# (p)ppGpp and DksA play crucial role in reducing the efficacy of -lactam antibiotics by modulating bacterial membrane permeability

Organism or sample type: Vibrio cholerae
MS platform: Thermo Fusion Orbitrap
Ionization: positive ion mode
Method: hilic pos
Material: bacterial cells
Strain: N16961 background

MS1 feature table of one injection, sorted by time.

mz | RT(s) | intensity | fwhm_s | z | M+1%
285.2423 | 84 | 4.7e4 | 5 | - | -
508.3398 | 84 | 4.4e4 | 7 | - | -
393.2401 | 84 | 4.3e4 | 7 | - | -
344.2545 | 84 | 4.1e4 | 7 | - | -
300.9136 | 84 | 4.1e4 | 7 | - | -
328.3212 | 84 | 4.1e4 | 7 | - | -
428.2773 | 84 | 3.0e4 | 5 | - | -
370.3315 | 84 | 2.6e4 | 11 | - | -
528.1889 | 86 | 8.3e4 | 7 | - | -
181.0285 | 86 | 8.1e4 | 23 | - | -
556.2202 | 86 | 8.0e4 | 7 | - | -
514.2309 | 86 | 3.7e4 | 7 | - | -
140.0020 | 87 | 8.8e4 | 21 | - | -
195.1227 | 87 | 6.6e4 | 16 | 1 | 9
239.1489 | 87 | 5.9e4 | 16 | - | -
277.1048 | 87 | 5.1e4 | 12 | - | -
256.1755 | 87 | 3.0e4 | 12 | - | -
215.2230 | 87 | 2.9e4 | 14 | - | -
158.0125 | 87 | 2.0e4 | 14 | - | -
120.9663 | 87 | 1.9e4 | 32 | - | -
453.3435 | 87 | 1.7e4 | 18 | - | -
203.2231 | 87 | 1.4e4 | 7 | - | -
285.2287 | 87 | 9.7e3 | 7 | - | -
233.0786 | 89 | 4.5e4 | 12 | - | -
165.0509 | 89 | 2.6e4 | 18 | - | -
227.1754 | 89 | 2.5e4 | 14 | - | -
299.1982 | 89 | 1.6e4 | 26 | - | -
199.0012 | 89 | 1.0e4 | 18 | - | -
299.0945 | 89 | 8.5e3 | 18 | - | -
247.0940 | 89 | 6.2e3 | 16 | - | -
204.9276 | 89 | 6.0e3 | 12 | - | -
99.0806 | 89 | 5.7e3 | 14 | - | -
434.3126 | 91 | 9.1e4 | 7 | 1 | 23
262.7580 | 91 | 7.7e4 | 19 | - | -
486.5531 | 91 | 2.7e4 | 16 | - | -
313.2139 | 91 | 2.6e4 | 34 | - | -
119.0856 | 91 | 2.4e4 | 7 | - | -
138.0914 | 91 | 2.0e4 | 12 | - | -
94.9297 | 91 | 1.6e4 | 9 | - | -
867.3712 | 91 | 1.5e4 | 7 | - | -
454.6048 | 91 | 1.5e4 | 16 | - | -
330.2388 | 91 | 1.5e4 | 16 | - | -
378.6752 | 91 | 1.3e4 | 14 | - | -
566.4279 | 91 | 1.1e4 | 9 | - | -
196.9524 | 91 | 1.0e4 | 14 | - | -
376.6781 | 91 | 6.1e3 | 12 | - | -
420.3191 | 91 | 5.8e3 | 27 | - | -
334.6934 | 93 | 5.1e4 | 18 | - | -
338.6880 | 93 | 4.9e4 | 18 | - | -
394.6493 | 93 | 3.3e4 | 16 | - | -
218.9433 | 93 | 2.9e4 | 23 | - | -
316.2231 | 93 | 2.5e4 | 16 | - | -
408.6261 | 93 | 2.4e4 | 16 | - | -
271.1306 | 93 | 1.9e4 | 23 | - | -
414.6181 | 93 | 1.8e4 | 16 | - | -
340.6855 | 93 | 1.8e4 | 16 | - | -
466.5844 | 93 | 1.5e4 | 14 | - | -
558.4884 | 93 | 1.5e4 | 14 | - | -
398.6440 | 93 | 1.4e4 | 18 | - | -
220.9015 | 93 | 1.3e4 | 18 | - | -
248.7813 | 93 | 1.3e4 | 16 | - | -
562.4831 | 93 | 1.2e4 | 12 | - | -
721.5067 | 93 | 9.9e3 | 16 | - | -
164.9351 | 93 | 9.6e3 | 14 | - | -
170.8544 | 93 | 9.1e3 | 18 | - | -
495.6010 | 93 | 8.9e3 | 11 | - | -
739.5310 | 93 | 8.7e3 | 19 | - | -
304.7428 | 93 | 8.6e3 | 16 | - | -
75.0999 | 93 | 8.2e3 | 44 | - | -
184.1808 | 93 | 7.8e3 | 21 | - | -
302.2075 | 93 | 7.7e3 | 11 | - | -
100.0758 | 93 | 7.5e3 | 34 | - | -
456.6026 | 93 | 7.1e3 | 12 | - | -
587.5051 | 93 | 6.5e3 | 9 | - | -
419.6711 | 93 | 6.4e3 | 12 | - | -
224.7931 | 93 | 5.8e3 | 12 | - | -
336.6907 | 94 | 8.0e4 | 19 | - | -
260.7609 | 94 | 7.4e4 | 19 | - | -
234.9172 | 94 | 5.3e4 | 19 | - | -
320.7167 | 94 | 4.2e4 | 18 | - | -
410.6233 | 94 | 4.1e4 | 16 | - | -
186.8283 | 94 | 3.8e4 | 19 | - | -
297.1326 | 94 | 3.6e4 | 21 | - | -
412.6206 | 94 | 3.5e4 | 16 | - | -
244.7869 | 94 | 3.2e4 | 18 | - | -
189.0524 | 94 | 2.7e4 | 16 | - | -
468.5818 | 94 | 2.5e4 | 16 | - | -
134.0812 | 94 | 2.1e4 | 12 | - | -
151.0965 | 94 | 1.9e4 | 19 | - | -
363.7096 | 94 | 1.9e4 | 16 | - | -
488.5505 | 94 | 1.8e4 | 12 | - | -
546.5088 | 94 | 1.5e4 | 14 | - | -
324.7114 | 94 | 9.6e3 | 14 | - | -
266.7530 | 94 | 8.3e3 | 12 | - | -
564.4805 | 94 | 8.2e3 | 12 | - | -
423.6658 | 94 | 8.1e3 | 11 | - | -
526.5405 | 94 | 8.0e3 | 12 | - | -
513.5722 | 94 | 7.9e3 | 11 | - | -
159.1129 | 94 | 7.8e3 | 30 | - | -
694.3742 | 94 | 7.5e3 | 9 | - | -
906.3865 | 94 | 7.5e3 | 12 | - | -
636.4158 | 94 | 6.6e3 | 12 | - | -
202.1074 | 94 | 6.5e3 | 11 | - | -
89.0598 | 94 | 6.3e3 | 28 | - | -
354.2258 | 94 | 6.0e3 | 18 | - | -
192.1594 | 96 | 4.0e4 | 27 | - | -
138.9383 | 96 | 3.8e4 | 32 | - | -
396.6467 | 96 | 3.0e4 | 16 | - | -
231.0993 | 96 | 3.0e4 | 33 | - | -
470.5792 | 96 | 2.9e4 | 16 | - | -
322.7139 | 96 | 2.5e4 | 18 | - | -
392.6519 | 96 | 2.0e4 | 16 | - | -
472.5764 | 96 | 1.8e4 | 16 | - | -
289.7771 | 96 | 1.7e4 | 14 | - | -
544.5117 | 96 | 1.5e4 | 14 | - | -
347.7357 | 96 | 1.5e4 | 12 | - | -
421.6683 | 96 | 1.1e4 | 12 | - | -
618.4443 | 96 | 9.7e3 | 12 | - | -
497.5982 | 96 | 8.9e3 | 12 | - | -
184.1445 | 96 | 8.7e3 | 16 | - | -
297.2402 | 96 | 8.5e3 | 19 | - | -
104.0707 | 96 | 8.2e3 | 16 | - | -
284.8053 | 96 | 8.1e3 | 12 | - | -
199.1693 | 96 | 8.0e3 | 57 | - | -
692.3769 | 96 | 7.5e3 | 7 | - | -
530.5350 | 96 | 7.0e3 | 11 | - | -
564.3379 | 96 | 6.6e3 | 23 | - | -
264.7555 | 98 | 3.6e4 | 18 | - | -
246.7840 | 98 | 3.2e4 | 18 | - | -
116.8910 | 98 | 2.8e4 | 19 | - | -
484.5559 | 98 | 2.7e4 | 18 | - | -
287.7799 | 98 | 2.3e4 | 16 | - | -
213.8473 | 98 | 2.0e4 | 16 | - | -
560.4857 | 98 | 1.7e4 | 12 | - | -
437.6422 | 98 | 1.5e4 | 14 | - | -
361.7124 | 98 | 1.4e4 | 12 | - | -
236.9153 | 98 | 1.3e4 | 16 | - | -
380.6724 | 98 | 1.3e4 | 14 | - | -
528.5378 | 98 | 1.1e4 | 12 | - | -
345.7384 | 98 | 1.1e4 | 14 | - | -
482.5587 | 98 | 1.0e4 | 14 | - | -
294.1197 | 98 | 9.1e3 | 14 | - | -
271.8060 | 98 | 8.5e3 | 9 | - | -
474.5740 | 98 | 8.4e3 | 12 | - | -
268.8314 | 98 | 7.7e3 | 11 | - | -
273.8031 | 98 | 6.9e3 | 12 | - | -
866.5248 | 98 | 6.4e3 | 16 | - | -
905.4262 | 98 | 6.3e3 | 11 | - | -
416.6154 | 98 | 6.2e3 | 12 | - | -
255.2432 | 98 | 6.1e3 | 28 | - | -
133.0860 | 98 | 5.6e3 | 12 | - | -
114.8939 | 100 | 6.3e4 | 21 | - | -
318.7196 | 100 | 2.8e4 | 18 | - | -
139.9147 | 100 | 2.7e4 | 16 | - | -
188.8252 | 100 | 2.5e4 | 19 | - | -
261.0736 | 100 | 2.2e4 | 11 | - | -
353.2224 | 100 | 2.1e4 | 34 | - | -
297.0583 | 100 | 1.8e4 | 37 | - | -
69.0449 | 100 | 1.8e4 | 12 | - | -
542.5143 | 100 | 1.7e4 | 19 | - | -
452.6077 | 100 | 1.2e4 | 14 | - | -
681.4836 | 100 | 1.2e4 | 27 | - | -
365.7073 | 100 | 1.1e4 | 12 | - | -
98.9189 | 100 | 1.1e4 | 21 | - | -
116.0529 | 100 | 1.0e4 | 39 | - | -
620.4418 | 100 | 1.0e4 | 12 | - | -
302.7457 | 100 | 9.0e3 | 16 | - | -
435.6450 | 100 | 8.9e3 | 11 | - | -
439.6397 | 100 | 8.9e3 | 12 | - | -
887.4542 | 100 | 8.8e3 | 16 | - | -
286.8026 | 100 | 8.0e3 | 12 | - | -
436.2541 | 100 | 7.7e3 | 30 | - | -
251.9494 | 100 | 7.2e3 | 9 | - | -
505.1836 | 100 | 7.0e3 | 18 | - | -
168.1231 | 100 | 6.7e3 | 11 | - | -
490.5480 | 100 | 6.4e3 | 12 | - | -
903.4284 | 100 | 5.8e3 | 12 | - | -
569.5335 | 100 | 5.7e3 | 11 | - | -
245.0996 | 101 | 1.6e4 | 11 | - | -
843.5985 | 101 | 1.4e4 | 16 | - | -
882.4996 | 101 | 1.1e4 | 14 | - | -
864.5276 | 101 | 9.7e3 | 16 | - | -
862.5308 | 101 | 8.8e3 | 11 | - | -
845.5956 | 101 | 8.6e3 | 16 | - | -
880.5021 | 101 | 8.1e3 | 18 | - | -
885.4571 | 101 | 7.3e3 | 12 | - | -
172.8514 | 101 | 6.5e3 | 16 | - | -
337.3143 | 101 | 6.5e3 | 16 | - | -
108.0557 | 101 | 6.3e3 | 12 | - | -
796.7842 | 103 | 4.2e4 | 9 | - | -
817.7138 | 103 | 3.2e4 | 7 | - | -
819.7111 | 103 | 3.1e4 | 9 | - | -
96.9219 | 103 | 2.9e4 | 21 | - | -
838.6434 | 103 | 2.7e4 | 7 | - | -
815.7169 | 103 | 2.5e4 | 7 | - | -
800.7788 | 103 | 2.4e4 | 7 | - | -
202.2165 | 103 | 2.0e4 | 39 | - | -
840.6405 | 103 | 1.9e4 | 9 | - | -
836.6463 | 103 | 1.9e4 | 9 | - | -
861.5696 | 103 | 1.8e4 | 9 | - | -
803.7371 | 103 | 1.6e4 | 7 | - | -
821.7084 | 103 | 1.5e4 | 9 | - | -
176.0376 | 103 | 1.5e4 | 35 | - | -
801.7398 | 103 | 1.5e4 | 7 | - | -
859.5727 | 103 | 1.3e4 | 18 | - | -
285.0983 | 103 | 1.3e4 | 12 | - | -
857.5756 | 103 | 1.2e4 | 19 | - | -
842.6376 | 103 | 1.2e4 | 9 | - | -
824.6661 | 103 | 1.1e4 | 12 | - | -
826.6636 | 103 | 9.3e3 | 7 | - | -
269.0996 | 103 | 8.2e3 | 34 | - | -
818.3593 | 103 | 8.2e3 | 27 | - | -
430.2438 | 103 | 8.0e3 | 32 | - | -
841.6016 | 103 | 7.7e3 | 12 | - | -
127.1231 | 103 | 6.5e3 | 23 | - | -
381.2174 | 103 | 5.7e3 | 18 | - | -
112.0506 | 103 | 5.7e3 | 21 | - | -
187.1264 | 103 | 5.6e3 | 34 | - | -
775.8550 | 105 | 6.8e4 | 7 | - | -
758.9198 | 105 | 6.3e4 | 7 | - | -
777.8521 | 105 | 5.8e4 | 7 | - | -
773.8578 | 105 | 5.6e4 | 7 | - | -
750.9315 | 105 | 5.1e4 | 9 | - | -
122.0813 | 105 | 4.9e4 | 28 | - | -
779.8493 | 105 | 4.3e4 | 7 | - | -
484.2542 | 105 | 4.1e4 | 32 | 1 | 25
794.7871 | 105 | 3.9e4 | 11 | - | -
798.7814 | 105 | 3.5e4 | 9 | - | -
760.9169 | 105 | 2.7e4 | 9 | - | -
771.8609 | 105 | 2.6e4 | 7 | - | -
738.9520 | 105 | 2.0e4 | 7 | - | -
740.9489 | 105 | 1.6e4 | 9 | - | -
736.9548 | 105 | 1.5e4 | 12 | - | -
320.3072 | 105 | 1.3e4 | 9 | - | -
748.9344 | 105 | 1.1e4 | 12 | - | -
413.2172 | 105 | 7.4e3 | 14 | - | -
80.0208 | 105 | 7.3e3 | 14 | - | -
169.1336 | 105 | 6.3e3 | 19 | - | -
127.0503 | 107 | 3.6e4 | 12 | - | -
572.9895 | 107 | 2.4e4 | 7 | - | -
94.0322 | 107 | 1.8e4 | 12 | - | -
571.9909 | 107 | 1.2e4 | 11 | - | -
349.0545 | 107 | 1.2e4 | 11 | - | -
259.0926 | 107 | 9.0e3 | 7 | - | -
154.0863 | 107 | 9.0e3 | 14 | - | -
758.2219 | 107 | 6.9e3 | 46 | - | -
282.2792 | 107 | 6.4e3 | 19 | - | -
343.2955 | 109 | 3.7e4 | 11 | - | -
90.0551 | 109 | 3.0e4 | 12 | - | -
156.9840 | 109 | 1.9e4 | 48 | - | -
573.9884 | 109 | 1.8e4 | 9 | - | -
127.0867 | 109 | 1.7e4 | 14 | - | -
120.0656 | 109 | 1.5e4 | 12 | - | -
894.0044 | 109 | 1.3e4 | 9 | 1 | 81
534.2910 | 109 | 8.1e3 | 39 | - | -
220.2174 | 109 | 6.9e3 | 30 | - | -
150.0550 | 110 | 9.1e4 | 11 | - | -
364.2612 | 110 | 1.2e4 | 9 | - | -
376.3422 | 110 | 8.9e3 | 14 | - | -
276.2534 | 110 | 7.8e3 | 57 | - | -
724.0136 | 110 | 6.7e3 | 39 | - | -
368.2416 | 110 | 6.1e3 | 14 | - | -
137.0458 | 112 | 5.4e4 | 25 | - | -
158.0812 | 112 | 2.5e4 | 27 | - | -
192.1231 | 112 | 9.5e3 | 14 | - | -
177.0659 | 112 | 9.2e3 | 11 | - | -
176.0917 | 114 | 4.7e4 | 14 | - | -
519.9864 | 114 | 1.0e4 | 43 | - | -
167.0815 | 114 | 9.2e3 | 18 | - | -
570.9928 | 114 | 6.0e3 | 11 | - | -
540.3306 | 114 | 5.9e3 | 27 | - | -
170.0812 | 116 | 4.4e4 | 16 | - | -
728.0051 | 116 | 4.0e4 | 44 | - | -
326.3782 | 116 | 2.9e4 | 9 | - | -
721.5341 | 116 | 2.0e4 | 39 | - | -
348.3109 | 116 | 9.9e3 | 18 | - | -
413.9801 | 116 | 9.3e3 | 41 | - | -
617.5254 | 116 | 8.9e3 | 34 | - | -
411.9830 | 116 | 8.5e3 | 41 | - | -
680.9933 | 116 | 7.3e3 | 39 | - | -
627.9905 | 116 | 7.0e3 | 35 | - | -
99.0806 | 116 | 6.6e3 | 39 | - | -
739.9876 | 117 | 7.1e4 | 44 | - | -
148.0969 | 117 | 2.5e4 | 12 | - | -
560.5280 | 117 | 1.9e4 | 41 | - | -
147.0765 | 117 | 1.8e4 | 12 | - | -
881.5434 | 117 | 1.6e4 | 41 | - | -
722.0160 | 117 | 1.6e4 | 43 | - | -
559.5293 | 117 | 8.4e3 | 32 | - | -
272.1857 | 117 | 6.8e3 | 16 | - | -
71.0857 | 117 | 6.4e3 | 58 | - | -
394.2895 | 119 | 8.1e4 | 7 | - | -
376.2595 | 119 | 6.6e4 | 11 | 1 | 17
562.5250 | 119 | 4.6e4 | 41 | - | -
482.3244 | 119 | 2.5e4 | 11 | - | -
716.0256 | 119 | 2.0e4 | 41 | - | -
91.9665 | 119 | 1.3e4 | 43 | - | -
494.3241 | 119 | 1.2e4 | 9 | - | -
764.5434 | 119 | 1.1e4 | 21 | - | -
483.0202 | 119 | 1.1e4 | 37 | - | -
567.5178 | 119 | 9.5e3 | 34 | - | -
163.1230 | 119 | 7.7e3 | 7 | - | -
123.0918 | 119 | 6.6e3 | 41 | - | -
428.0201 | 119 | 6.6e3 | 25 | - | -
466.9833 | 119 | 5.7e3 | 32 | - | -
161.0921 | 121 | 3.7e4 | 14 | - | -
888.5324 | 121 | 9.1e3 | 28 | - | -
113.0346 | 121 | 7.7e3 | 16 | - | -
139.0503 | 123 | 4.8e4 | 34 | - | -
518.2646 | 123 | 2.4e4 | 12 | 1 | 34
303.9794 | 123 | 1.7e4 | 41 | - | -
144.0656 | 123 | 1.5e4 | 16 | - | -
264.1078 | 123 | 1.2e4 | 16 | - | -
349.5135 | 123 | 1.2e4 | 39 | - | -
311.2581 | 123 | 1.0e4 | 14 | - | -
562.3437 | 123 | 8.5e3 | 9 | - | -
485.0172 | 123 | 5.8e3 | 14 | - | -
564.5221 | 125 | 4.1e4 | 43 | - | -
305.9764 | 125 | 2.5e4 | 43 | - | -
307.9735 | 125 | 1.7e4 | 41 | - | -
108.9930 | 125 | 1.5e4 | 41 | - | -
436.2825 | 125 | 1.2e4 | 9 | - | -
661.0617 | 125 | 8.5e3 | 28 | - | -
426.2616 | 126 | 9.2e4 | 18 | 1 | 22
741.9843 | 126 | 2.6e4 | 43 | - | -
246.0973 | 126 | 2.2e4 | 21 | - | -
197.9729 | 126 | 1.1e4 | 39 | - | -
493.2522 | 126 | 1.0e4 | 16 | - | -
628.3824 | 126 | 8.0e3 | 21 | - | -
377.0137 | 126 | 8.0e3 | 27 | - | -
650.3957 | 126 | 6.1e3 | 14 | - | -
250.9762 | 126 | 6.0e3 | 20 | - | -
179.0638 | 126 | 5.6e3 | 21 | - | -
553.5575 | 128 | 2.3e4 | 28 | - | -
368.5461 | 128 | 1.9e4 | 20 | - | -
610.0563 | 128 | 1.5e4 | 27 | - | -
348.5151 | 128 | 1.5e4 | 37 | - | -
887.5339 | 128 | 1.1e4 | 37 | - | -
615.5284 | 128 | 8.7e3 | 37 | - | -
743.9821 | 128 | 7.7e3 | 37 | - | -
517.9895 | 128 | 7.4e3 | 37 | - | -
431.0157 | 128 | 7.1e3 | 25 | - | -
346.0386 | 128 | 6.2e3 | 20 | - | -
566.5190 | 130 | 1.6e4 | 41 | - | -
429.0185 | 130 | 8.3e3 | 34 | - | -
618.5238 | 130 | 8.1e3 | 21 | - | -
252.9732 | 130 | 7.4e3 | 35 | - | -
130.0863 | 132 | 6.2e4 | 14 | - | -
121.0397 | 132 | 2.7e4 | 32 | - | -
718.0221 | 132 | 2.7e4 | 43 | - | -
722.5330 | 132 | 2.6e4 | 41 | - | -
884.5383 | 132 | 2.5e4 | 41 | - | -
720.0190 | 132 | 2.1e4 | 43 | - | -
498.0578 | 132 | 1.8e4 | 25 | - | -
720.5358 | 132 | 1.3e4 | 37 | - | -
424.2458 | 132 | 1.2e4 | 18 | - | -
199.9699 | 132 | 1.1e4 | 43 | - | -
247.0734 | 132 | 9.2e3 | 27 | - | -
716.5612 | 132 | 9.0e3 | 25 | - | -
375.0167 | 132 | 8.3e3 | 30 | - | -
192.1747 | 132 | 8.2e3 | 48 | - | -
793.5703 | 132 | 7.4e3 | 21 | - | -
606.3697 | 132 | 6.8e3 | 20 | - | -
309.9706 | 132 | 6.8e3 | 34 | - | -
127.0503 | 132 | 6.8e3 | 20 | - | -
88.0637 | 133 | 4.8e4 | 28 | - | -
417.5552 | 133 | 4.3e4 | 27 | - | -
71.0372 | 133 | 3.6e4 | 30 | - | -
980.0802 | 133 | 3.2e4 | 28 | - | -
558.0515 | 133 | 2.3e4 | 32 | - | -
873.5747 | 133 | 2.3e4 | 27 | - | -
356.9826 | 133 | 2.1e4 | 44 | - | -
73.0343 | 133 | 1.5e4 | 25 | - | -
871.5768 | 133 | 1.4e4 | 28 | - | -
616.5273 | 133 | 1.3e4 | 27 | - | -
714.0298 | 133 | 1.2e4 | 41 | - | -
550.5619 | 133 | 1.1e4 | 28 | - | -
727.5258 | 133 | 1.1e4 | 35 | - | -
880.5444 | 133 | 9.9e3 | 37 | - | -
452.0450 | 133 | 9.6e3 | 28 | - | -
710.5708 | 133 | 8.8e3 | 27 | - | -
235.1190 | 133 | 7.4e3 | 11 | - | -
925.0809 | 133 | 7.3e3 | 18 | - | -
284.3313 | 133 | 7.1e3 | 11 | - | -
708.0347 | 133 | 6.4e3 | 16 | - | -
718.1541 | 133 | 6.1e3 | 28 | - | -
395.0477 | 135 | 8.9e4 | 28 | - | -
365.5505 | 135 | 6.8e4 | 28 | - | -
366.5490 | 135 | 6.1e4 | 27 | - | -
472.5555 | 135 | 5.8e4 | 30 | - | -
603.0664 | 135 | 5.4e4 | 30 | - | -
608.0590 | 135 | 4.8e4 | 25 | - | -
392.0520 | 135 | 4.2e4 | 28 | - | -
549.0647 | 135 | 3.7e4 | 30 | - | -
664.0576 | 135 | 3.4e4 | 32 | - | -
561.5265 | 135 | 3.3e4 | 43 | - | -
311.5487 | 135 | 3.1e4 | 25 | - | -
102.1279 | 135 | 2.7e4 | 175 | - | -
397.0448 | 135 | 2.6e4 | 30 | - | -
394.0488 | 135 | 2.5e4 | 27 | - | -
